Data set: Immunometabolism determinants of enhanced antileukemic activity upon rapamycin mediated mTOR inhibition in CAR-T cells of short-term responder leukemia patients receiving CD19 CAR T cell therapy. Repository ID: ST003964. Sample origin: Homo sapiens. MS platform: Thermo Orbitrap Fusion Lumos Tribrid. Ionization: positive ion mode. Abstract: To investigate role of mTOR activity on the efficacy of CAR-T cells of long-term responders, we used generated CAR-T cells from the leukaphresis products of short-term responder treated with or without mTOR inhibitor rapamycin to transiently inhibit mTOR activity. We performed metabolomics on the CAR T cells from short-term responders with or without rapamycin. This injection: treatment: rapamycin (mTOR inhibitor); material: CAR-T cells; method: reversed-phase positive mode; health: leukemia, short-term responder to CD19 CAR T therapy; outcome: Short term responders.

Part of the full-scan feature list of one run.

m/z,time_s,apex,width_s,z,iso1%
646.1832,67,1.2e6,3,-,-
149.6152,67,9.1e5,3,-,-
301.0333,67,8.1e5,3,-,-
446.0403,67,5.9e5,3,-,-
131.1179,67,5.6e5,5,-,-
178.2873,67,5.1e5,5,-,-
463.0864,67,5.0e5,3,-,-
237.0906,67,4.4e5,3,-,-
221.0954,67,3.6e5,4,-,-
171.0166,67,2.9e5,3,-,-
152.0369,67,2.9e5,3,-,-
152.0221,68,1.6e6,3,-,-
386.1025,68,1.4e6,3,-,-
383.1158,68,1.2e6,4,-,-
185.0323,68,1.1e6,3,-,-
407.1572,68,9.5e5,4,-,-
374.1465,68,8.3e5,3,-,-
380.1251,68,7.9e5,3,-,-
533.0990,68,7.5e5,3,-,-
151.0478,68,7.0e5,4,-,-
417.0321,68,6.7e5,3,-,-
555.0816,68,3.9e5,3,-,-
454.1616,68,1.6e6,3,-,-
352.1649,68,1.2e6,3,-,-
614.1494,68,1.2e6,3,-,-
489.1350,68,1.2e6,3,-,-
116.0342,68,1.1e6,4,-,-
152.0318,68,1.0e6,5,-,-
394.1405,68,7.6e5,3,-,-
142.0264,68,6.4e5,4,-,-
418.0396,68,5.4e5,3,-,-
636.1313,68,4.9e5,4,-,-
238.0925,68,4.7e5,3,-,-
273.0186,68,4.5e5,3,-,-
414.0453,68,4.0e5,4,-,-
180.5060,68,2.9e5,4,-,-
238.0454,69,1.8e6,6,-,-
251.0365,69,1.3e6,4,-,-
358.9967,69,1.3e6,4,-,-
398.0330,69,1.2e6,3,-,-
